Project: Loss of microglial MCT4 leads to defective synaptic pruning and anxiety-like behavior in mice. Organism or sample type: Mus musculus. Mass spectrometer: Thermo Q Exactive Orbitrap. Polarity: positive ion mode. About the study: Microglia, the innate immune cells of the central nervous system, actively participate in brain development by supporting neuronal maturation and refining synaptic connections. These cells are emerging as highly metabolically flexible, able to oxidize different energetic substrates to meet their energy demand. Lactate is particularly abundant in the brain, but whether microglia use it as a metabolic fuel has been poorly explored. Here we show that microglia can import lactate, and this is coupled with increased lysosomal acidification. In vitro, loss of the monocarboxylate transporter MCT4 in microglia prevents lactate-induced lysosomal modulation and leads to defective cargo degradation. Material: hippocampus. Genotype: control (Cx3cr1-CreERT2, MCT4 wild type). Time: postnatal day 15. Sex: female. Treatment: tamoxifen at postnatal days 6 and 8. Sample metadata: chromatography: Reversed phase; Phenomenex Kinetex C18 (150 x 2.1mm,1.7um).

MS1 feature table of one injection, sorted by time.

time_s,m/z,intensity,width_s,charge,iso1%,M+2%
107,223.988,3.5e5,12,-,-,-
107,239.175,3.1e5,4,-,-,-
107,194.022,3.0e5,7,-,-,-
107,181.015,2.6e5,7,-,-,-
107,167.999,2.3e5,10,-,-,-
107,180.022,2.2e5,7,-,-,-
107,90.507,1.8e5,4,-,-,-
107,118.032,1.7e5,4,-,-,-
107,130.522,1.5e5,7,-,-,-
107,124.544,1.3e5,4,-,-,-
107,157.006,8.7e4,6,-,-,-
107,195.020,8.2e4,7,-,-,-
107,91.505,7.6e4,11,-,-,-
107,178.159,7.6e4,4,-,-,-
107,125.096,5.5e4,41,-,-,-
107,162.575,5.0e4,6,-,-,-
107,267.120,3.8e4,2,-,-,-
107,180.045,5.6e5,7,1,6,-
107,176.144,4.4e5,4,1,14,-
107,171.149,4.1e5,70,-,-,-
107,223.142,3.0e5,1,-,-,-
107,215.979,2.4e5,2,-,-,-
107,153.011,1.4e5,8,-,-,-
107,164.067,1.3e5,5,-,-,-
107,165.983,1.2e5,5,-,-,-
107,137.000,9.2e4,8,-,-,-
107,129.536,8.7e4,7,-,-,-
107,326.920,7.8e4,14,-,-,-
107,173.078,7.8e4,4,-,-,-
107,114.055,6.9e4,5,-,-,-
107,468.308,6.3e4,4,-,-,-
107,86.097,5.9e4,12,-,-,-
107,166.991,5.9e4,7,-,-,-
107,169.123,5.4e4,5,-,-,-
107,137.096,4.8e4,4,-,-,-
107,183.982,4.4e4,2,-,-,-
107,137.071,3.5e4,2,-,-,-
108,171.099,2.7e5,2,-,-,-
108,132.035,8.2e4,4,-,-,-
108,202.126,7.5e4,4,-,-,-
108,127.112,2.5e4,2,-,-,-
108,198.128,5.0e5,2,1,19,-
108,73.047,6.0e4,6,-,-,-
108,157.994,5.2e4,4,-,-,-
108,141.014,4.7e4,5,-,-,-
108,148.112,3.5e4,2,-,-,-
108,354.933,3.0e4,5,-,-,-
108,213.142,5.4e5,4,-,-,-
108,212.144,4.4e5,70,-,-,-
108,199.015,3.9e5,8,-,-,-
108,110.027,1.2e5,2,-,-,-
108,321.131,1.0e5,1,-,-,-
108,102.128,8.1e4,11,-,-,-
108,207.018,6.8e4,7,-,-,-
108,140.068,4.7e4,5,-,-,-
108,114.558,4.4e4,3,-,-,-
108,116.524,4.2e4,4,-,-,-
108,119.086,4.0e4,4,-,-,-
108,85.028,3.1e4,3,-,-,-
108,258.983,2.6e4,4,-,-,-
109,172.133,4.2e5,2,-,-,-
109,194.115,4.0e5,1,-,-,-
109,109.101,8.1e4,2,-,-,-
109,108.023,6.6e4,7,-,-,-
109,202.159,6.5e4,5,-,-,-
109,188.958,5.4e4,7,-,-,-
109,124.957,2.9e4,5,-,-,-
109,568.340,5.1e4,5,-,-,-
109,196.008,3.4e4,2,-,-,-
109,109.516,3.4e4,4,-,-,-
109,105.045,2.7e4,7,-,-,-
109,68.993,3.1e5,1,-,-,-
109,157.029,3.0e4,3,-,-,-
109,391.285,2.9e4,5,-,-,-
109,187.134,2.8e4,9,-,-,-
110,81.045,2.3e5,10,-,-,-
110,95.060,1.6e5,8,-,-,-
110,273.167,1.1e5,1,-,-,-
110,132.035,1.1e5,3,-,-,-
110,115.077,8.7e4,7,-,-,-
110,433.265,7.5e4,7,-,-,-
110,310.162,6.9e4,5,-,-,-
110,223.181,6.3e4,5,-,-,-
110,133.530,5.3e4,6,-,-,-
110,303.059,5.1e4,6,-,-,-
110,230.248,4.3e4,5,-,-,-
110,97.040,3.6e4,4,-,-,-
110,330.228,3.4e4,7,-,-,-
110,132.056,3.2e4,8,-,-,-
110,153.128,2.2e4,6,-,-,-
110,400.342,2.5e5,5,1,27,-
110,116.107,2.3e5,6,-,-,-
110,205.017,1.8e5,8,-,-,-
110,194.118,1.6e5,3,-,-,-
110,102.066,1.1e5,5,-,-,-
110,420.764,9.6e4,7,2,56,-
110,117.066,8.4e4,12,-,-,-
110,410.762,6.1e4,3,-,-,-
110,163.991,6.1e4,7,-,-,-
110,518.322,5.2e4,4,-,-,-
110,190.958,5.0e4,8,-,-,-
110,288.641,4.4e4,3,-,-,-
110,415.763,3.9e4,4,-,-,-
110,139.021,3.4e4,3,-,-,-
110,141.994,3.2e4,4,-,-,-
110,401.727,3.2e4,7,-,-,-
110,66.034,2.8e4,8,-,-,-
110,496.340,2.8e5,8,1,26,-
110,200.013,4.2e4,7,-,-,-
111,393.740,3.1e5,7,2,38,-
111,132.531,3.1e5,8,-,-,-
111,524.371,2.8e5,7,1,29,-
111,399.770,1.8e5,6,2,58,-
111,131.035,1.6e5,5,-,-,-
111,90.507,1.4e5,2,-,-,-
111,438.298,1.4e5,5,1,21,-
111,522.356,1.2e5,8,1,30,-
111,274.274,1.1e5,8,-,-,-
111,296.147,1.1e5,4,-,-,-
111,216.142,7.8e4,9,-,-,-
111,610.336,7.6e4,7,-,-,-
111,480.309,5.7e4,7,-,-,-
111,84.619,4.7e4,2,-,-,-
111,116.053,4.5e4,6,-,-,-
111,183.986,4.4e4,4,-,-,-
111,412.778,4.3e4,2,-,-,-
111,121.101,4.1e4,5,-,-,-
111,530.325,4.0e4,6,-,-,-
111,204.175,3.7e4,5,-,-,-
111,193.123,3.4e4,3,-,-,-
111,123.117,3.0e4,3,-,-,-
111,122.060,2.5e4,2,-,-,-
111,242.022,2.4e4,4,-,-,-
111,218.121,2.0e5,2,-,-,-
111,390.206,1.3e5,1,-,-,-
111,419.250,1.1e5,7,2,50,-
111,84.508,1.1e5,3,-,-,-
111,155.143,6.2e4,9,-,-,-
111,385.754,6.0e4,2,-,-,-
111,454.293,5.4e4,5,-,-,-
111,444.764,4.3e4,6,2,65,-
111,176.056,3.7e4,6,-,-,-
111,208.016,3.3e4,5,-,-,-
111,397.325,2.9e4,6,-,-,-
111,190.072,1.0e5,1,-,-,-
111,274.625,4.8e4,3,-,-,-
111,833.587,3.3e4,6,-,-,-
111,361.274,2.6e4,7,-,-,-
112,406.748,1.2e5,8,-,-,-
112,404.222,1.1e5,2,-,-,-
112,128.107,4.0e4,3,-,-,-
112,414.735,2.2e4,3,-,-,-
112,197.154,1.8e4,2,-,-,-
112,299.633,1.2e5,4,2,37,-
112,544.340,5.1e5,3,1,31,8
112,257.222,3.6e5,1,-,-,-
112,494.324,2.7e5,3,1,21,-
112,408.759,1.4e5,7,-,-,-
112,97.076,1.3e5,12,-,-,-
112,464.314,1.2e5,6,-,-,-
112,302.305,8.0e4,4,-,-,-
112,84.619,7.1e4,3,-,-,-
112,415.262,7.1e4,7,-,-,-
112,805.556,6.3e4,6,-,-,-
112,414.253,6.3e4,6,-,-,-
112,780.553,6.2e4,6,1,64,-
112,432.258,5.8e4,4,-,-,-
112,566.322,5.7e4,2,-,-,-
112,179.071,4.3e4,1,-,-,-
112,611.340,4.1e4,4,-,-,-
112,398.762,3.7e4,5,-,-,-
112,407.261,3.7e4,5,-,-,-
112,411.264,3.2e4,6,-,-,-
112,718.575,2.7e4,5,-,-,-
112,291.647,2.4e4,2,-,-,-
112,621.303,2.3e4,5,-,-,-
113,526.293,2.9e5,5,1,40,-
113,141.102,7.7e4,1,-,-,-
113,290.610,6.6e4,2,-,-,-
113,309.206,2.5e4,1,-,-,-
113,81.520,1.9e5,2,-,-,-
113,392.259,9.1e4,7,-,-,-
113,740.523,3.8e4,9,-,-,-
113,772.582,2.2e4,3,-,-,-
113,281.248,2.1e4,3,-,-,-
114,754.537,1.3e5,7,-,-,-
114,832.584,6.9e4,6,-,-,-
114,81.393,5.4e4,5,-,-,-
114,746.569,3.2e4,8,-,-,-
114,401.748,2.8e4,3,-,-,-
114,465.317,2.8e4,5,-,-,-
114,836.545,2.0e4,6,-,-,-
114,666.362,1.7e4,3,-,-,-
114,140.011,6.2e5,2,-,-,-
114,155.047,4.3e5,1,-,-,-
114,205.060,2.2e5,1,-,-,-
114,127.016,1.7e5,1,-,-,-
114,394.743,4.9e4,2,-,-,-
114,372.244,3.4e4,3,-,-,-
114,409.757,2.0e4,2,-,-,-
114,184.069,1.5e4,4,-,-,-
115,258.280,2.8e4,3,-,-,-
115,112.519,1.7e4,3,-,-,-
115,718.539,1.6e4,6,-,-,-
115,125.000,1.3e4,3,-,-,-
115,107.060,1.2e4,3,-,-,-
115,786.602,5.0e5,8,1,46,-
115,808.586,4.5e5,8,1,55,-
115,706.539,3.9e5,8,1,46,13
115,186.131,2.5e5,11,-,-,-
115,84.508,2.5e5,3,-,-,-
115,834.602,2.2e5,8,1,59,-
115,418.748,2.1e5,8,-,-,-
115,788.616,2.0e5,5,-,-,-
115,232.137,1.8e5,1,-,-,-
115,502.293,1.7e5,3,1,31,-
115,432.764,1.4e5,7,-,-,-
115,84.619,1.1e5,6,-,-,-
115,731.606,1.0e5,7,1,54,-
115,804.553,9.8e4,7,-,-,-
115,806.570,9.0e4,7,1,50,-
115,200.165,8.5e4,1,-,-,-
115,86.951,7.4e4,3,-,-,-
115,356.294,7.2e4,3,1,29,-
115,407.249,7.1e4,7,-,-,-
115,570.283,7.0e4,8,-,-,-
115,755.540,6.3e4,6,-,-,-
115,764.523,6.3e4,6,1,53,-
115,756.552,5.7e4,4,1,73,-
115,184.074,5.6e4,4,-,-,-
115,428.270,5.5e4,7,-,-,-
115,746.606,5.4e4,9,1,75,-
115,796.585,4.9e4,3,1,47,-
115,478.330,4.6e4,7,-,-,-
115,838.631,4.6e4,4,1,31,-
115,771.575,4.0e4,5,-,-,-
115,90.065,3.8e4,6,-,-,-
115,81.505,3.8e4,7,-,-,-
115,798.539,3.2e4,5,2,60,-
115,126.022,3.2e4,7,-,-,-
115,730.540,3.1e4,4,-,-,-
115,87.062,3.0e4,2,-,-,-
115,84.284,3.0e4,5,-,-,-
115,622.408,3.0e4,4,-,-,-
115,365.299,2.9e4,4,-,-,-
115,402.229,2.8e4,3,-,-,-
115,84.731,2.7e4,6,-,-,-
115,636.352,2.7e4,5,-,-,-
115,413.780,2.7e4,3,-,-,-
115,429.271,2.7e4,3,-,-,-
115,787.545,2.6e4,7,2,104,-
115,87.399,2.5e4,5,-,-,-
115,297.243,2.5e4,5,-,-,-
115,770.569,2.4e4,4,-,-,-
115,813.055,2.4e4,2,-,-,-
115,790.622,2.3e4,3,-,-,-
115,794.606,2.2e4,3,-,-,-
115,90.177,2.2e4,4,-,-,-
115,744.590,2.1e4,2,-,-,-
115,769.055,1.9e4,3,2,76,-
115,797.086,1.9e4,2,2,122,-
115,406.268,1.8e4,3,-,-,-
115,747.575,1.8e4,2,-,-,-
115,78.503,1.8e4,3,-,-,-
115,275.278,1.8e4,2,-,-,-
115,758.063,1.7e4,2,-,-,-
115,208.016,1.7e4,2,-,-,-
115,391.284,1.7e4,3,-,-,-
115,137.096,1.6e4,2,-,-,-
115,751.573,1.5e4,4,-,-,-
115,101.071,4.8e5,11,-,-,-
115,748.529,1.2e5,8,1,62,-
115,226.180,1.1e5,1,-,-,-
115,774.543,9.3e4,5,1,49,-
115,401.246,6.3e4,3,-,-,-
115,766.539,6.3e4,5,1,50,-
115,207.124,6.1e4,2,-,-,-
115,392.761,4.9e4,7,-,-,-
115,790.539,3.7e4,6,1,79,-
115,783.071,2.6e4,6,-,-,-
115,414.755,2.3e4,4,-,-,-
115,752.560,1.8e4,3,-,-,-
115,133.064,1.4e4,3,-,-,-
116,729.591,2.6e5,10,1,50,-
116,244.191,9.6e4,1,-,-,-
116,315.134,3.8e4,1,-,-,-
116,768.590,2.5e4,4,-,-,-
116,789.620,7.7e4,8,-,-,-
116,405.285,3.6e4,1,-,-,-
116,703.575,3.4e4,5,-,-,-
116,772.078,3.1e4,4,-,-,-
116,773.530,2.5e4,3,2,122,-
116,356.796,2.5e4,5,-,-,-
116,387.275,2.0e4,1,-,-,-
116,814.629,1.6e4,3,-,-,-
116,99.044,1.1e4,2,-,-,-
116,301.294,1.8e4,2,-,-,-
117,520.340,7.8e4,3,-,-,-
117,246.243,1.7e4,1,-,-,-
117,611.340,1.3e4,3,-,-,-
117,776.550,1.1e4,4,-,-,-
117,858.599,9.4e3,4,-,-,-
117,792.590,8.6e3,4,-,-,-
117,224.989,8.5e3,2,-,-,-
117,100.112,7.1e3,4,-,-,-
117,176.056,7.0e3,4,-,-,-
117,335.222,3.6e4,2,-,-,-
117,132.035,1.5e4,4,-,-,-
117,416.337,8.9e3,3,-,-,-
118,374.212,4.3e4,3,1,29,-
118,214.180,2.8e4,2,-,-,-
118,818.606,5.1e3,4,-,-,-
119,295.227,2.7e4,2,-,-,-
119,125.096,1.9e4,2,-,-,-
119,733.611,1.1e4,5,-,-,-
119,81.617,1.1e4,2,-,-,-
119,789.048,6.9e3,4,-,-,-
119,719.543,6.4e3,3,-,-,-
119,279.232,5.0e3,2,-,-,-
119,795.610,4.9e3,4,-,-,-
119,794.568,4.8e3,3,-,-,-
119,778.575,4.7e3,7,-,-,-
119,813.557,4.5e3,6,-,-,-
119,84.057,3.2e5,1,-,-,-
119,104.107,4.7e4,2,-,-,-
119,331.248,3.7e4,2,-,-,-
119,122.925,2.3e4,1,-,-,-
119,87.062,2.2e4,3,-,-,-
119,99.081,1.8e4,3,-,-,-
119,313.238,1.4e4,2,-,-,-
119,328.721,1.3e4,2,-,-,-
119,111.023,1.1e4,1,-,-,-
119,90.009,9.4e3,2,-,-,-
119,242.926,8.6e3,3,-,-,-
119,811.544,5.8e3,2,2,109,-
119,775.034,5.6e3,3,-,-,-
119,862.631,4.5e3,5,-,-,-
119,372.311,1.9e5,2,1,21,-
119,84.508,1.7e5,5,-,-,-
119,426.358,4.5e4,7,-,-,-
119,332.331,3.6e4,2,-,-,-
119,84.284,2.1e4,6,-,-,-
119,84.731,1.7e4,2,-,-,-
119,89.841,1.4e4,3,-,-,-
119,78.503,1.2e4,3,-,-,-
119,760.677,8.5e3,4,-,-,-
119,800.546,8.4e3,4,-,-,-
119,782.643,8.0e3,3,-,-,-
119,89.953,7.9e3,6,-,-,-
119,327.272,7.7e3,3,-,-,-
119,226.952,7.3e3,4,-,-,-
119,748.613,6.1e3,3,-,-,-
119,92.732,6.0e3,6,-,-,-
119,87.510,5.9e3,2,-,-,-
119,782.599,5.6e3,3,-,-,-
119,831.571,5.2e3,4,-,-,-
119,284.295,5.1e3,7,-,-,-
119,815.634,5.0e3,2,-,-,-
120,388.227,2.3e5,2,1,26,-
120,246.152,1.3e5,2,1,16,-
120,300.290,7.3e4,3,-,-,-
120,90.065,2.9e4,7,-,-,-
120,228.150,2.7e4,2,-,-,-
120,482.324,2.6e4,2,1,26,-
120,760.642,2.5e4,4,1,44,-
120,282.279,2.4e4,3,-,-,-
120,149.024,2.0e4,1,-,-,-
120,428.374,1.3e4,6,-,-,-
120,761.661,1.1e4,6,-,-,-
120,770.510,1.1e4,2,1,49,-
120,81.064,7.8e3,2,-,-,-
120,566.346,6.7e3,4,-,-,-
120,729.523,5.3e3,4,-,-,-
120,163.076,4.5e4,2,-,-,-
120,136.022,1.1e4,2,-,-,-
121,89.507,6.1e4,2,-,-,-
121,239.128,3.6e4,2,-,-,-
121,261.110,3.4e4,2,-,-,-
121,228.196,4.1e4,2,-,-,-
121,130.035,3.0e3,6,-,-,-
121,331.217,2.8e3,3,-,-,-
121,172.976,2.5e3,4,-,-,-
122,84.731,8.3e3,6,-,-,-
122,90.177,7.2e3,7,-,-,-
122,81.617,6.0e3,7,-,-,-
122,84.395,5.1e3,5,-,-,-
122,496.340,1.3e5,3,1,25,-
122,325.238,1.1e4,3,-,-,-
122,217.105,8.5e3,12,-,-,-
122,404.222,4.7e3,3,-,-,-
122,761.518,4.4e3,6,-,-,-
122,518.322,3.5e3,3,-,-,-
122,861.620,2.7e3,6,-,-,-
122,788.519,2.6e3,7,-,-,-
122,84.842,1.9e3,3,-,-,-
123,775.605,3.0e3,3,-,-,-
123,296.147,2.7e3,4,-,-,-
123,581.365,2.5e3,4,-,-,-
123,421.771,2.4e3,5,-,-,-
123,144.982,2.3e5,4,-,-,-
